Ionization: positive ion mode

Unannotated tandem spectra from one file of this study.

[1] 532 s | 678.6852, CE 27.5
184.0732(1.00)
339.3479(0.41)

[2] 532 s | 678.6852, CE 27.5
98.3426(0.35)
184.0733(1.00)
339.3440(0.41)
340.3503(0.47)

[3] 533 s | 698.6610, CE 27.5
184.0732(1.00)
360.3235(0.64)
361.3258(0.62)

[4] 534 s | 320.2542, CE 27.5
55.0545(0.39)
57.0701(0.36)
60.0558(0.48)
67.0542(0.32)
69.0699(0.83)
81.0698(1.00)
83.0854(0.78)
95.0854(0.79)
97.1011(0.79)
109.1010(0.62)
111.1163(0.39)
123.1165(0.33)
135.1166(0.35)
149.1319(0.35)
303.3044(0.78)

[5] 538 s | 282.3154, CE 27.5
57.0700(0.05)
73.0282(0.05)
87.0440(0.07)
282.3150(1.00)

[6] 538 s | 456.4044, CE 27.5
58.0653(0.69)
98.3455(0.58)
296.3311(0.58)
456.3982(1.00)

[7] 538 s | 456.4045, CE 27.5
456.4016(1.00)

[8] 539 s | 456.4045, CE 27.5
58.0654(0.60)
456.3990(1.00)

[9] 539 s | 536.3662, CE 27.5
60.0809(0.25)
68.9866(0.11)
167.0553(0.30)
184.0728(0.11)
299.0613(1.00)

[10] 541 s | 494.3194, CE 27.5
68.9693(0.22)
69.0447(0.58)
199.0959(0.22)
253.0418(0.53)
309.1037(0.42)
365.1666(1.00)
421.2288(0.33)

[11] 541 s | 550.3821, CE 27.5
69.0445(0.20)
74.0963(1.00)
98.3454(0.19)
184.0731(0.23)

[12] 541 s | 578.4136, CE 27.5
69.0810(0.12)
102.1276(1.00)
184.0731(0.17)
437.3257(0.16)

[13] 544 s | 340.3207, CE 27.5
69.0008(1.00)
69.0698(0.97)

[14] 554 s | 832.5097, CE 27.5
74.0964(1.00)
184.0730(0.94)

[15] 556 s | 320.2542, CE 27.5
59.0606(0.45)
60.0558(0.83)
60.0810(0.69)
67.0542(0.38)
69.0471(0.35)
69.0699(0.82)
81.0698(0.82)
83.0854(0.70)
95.0853(1.00)
97.1011(0.68)
109.1012(0.58)
111.1169(0.37)
121.1008(0.41)
123.1165(0.43)
303.3025(0.59)

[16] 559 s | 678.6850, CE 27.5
98.3445(0.38)
184.0732(1.00)
339.3440(0.62)
340.3481(0.72)

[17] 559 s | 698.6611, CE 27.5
184.0733(0.74)
239.0952(0.63)
360.3223(0.95)
361.3253(1.00)

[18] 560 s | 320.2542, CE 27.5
60.0559(1.00)
60.0810(0.62)
69.0697(0.54)
69.0903(0.47)
81.0698(0.83)
83.0854(0.67)
95.0854(0.83)
97.1010(0.62)
109.1011(0.70)
303.3046(0.64)

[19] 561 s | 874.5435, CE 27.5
98.3438(0.44)
184.0731(1.00)

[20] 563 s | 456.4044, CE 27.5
456.4041(1.00)

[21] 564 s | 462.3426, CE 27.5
68.9870(1.00)

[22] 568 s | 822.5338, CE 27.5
86.0962(0.15)
124.9999(0.07)
184.0732(1.00)
339.2887(0.23)
340.2924(0.19)
385.2729(0.05)
386.2757(0.07)

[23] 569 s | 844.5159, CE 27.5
68.9989(0.44)
69.0255(0.38)
98.3459(0.37)
184.0732(1.00)

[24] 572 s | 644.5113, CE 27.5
98.3445(0.23)
264.2682(1.00)

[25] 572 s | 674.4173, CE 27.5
59.0607(0.33)
60.0558(0.33)
60.0809(0.29)
133.1009(0.27)
184.0732(1.00)
339.2890(0.44)

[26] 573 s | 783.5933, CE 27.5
98.3433(0.26)
184.0733(1.00)

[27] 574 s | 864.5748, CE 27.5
184.0732(0.64)
361.2739(0.54)
365.3066(0.49)
389.3045(1.00)

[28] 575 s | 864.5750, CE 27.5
184.0730(0.72)
361.2719(0.53)
389.3044(1.00)

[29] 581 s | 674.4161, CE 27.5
59.0606(0.70)
60.0558(0.68)
60.0809(0.27)
133.1011(0.55)
184.0731(1.00)

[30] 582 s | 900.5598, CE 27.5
69.0469(1.00)
98.3422(0.81)
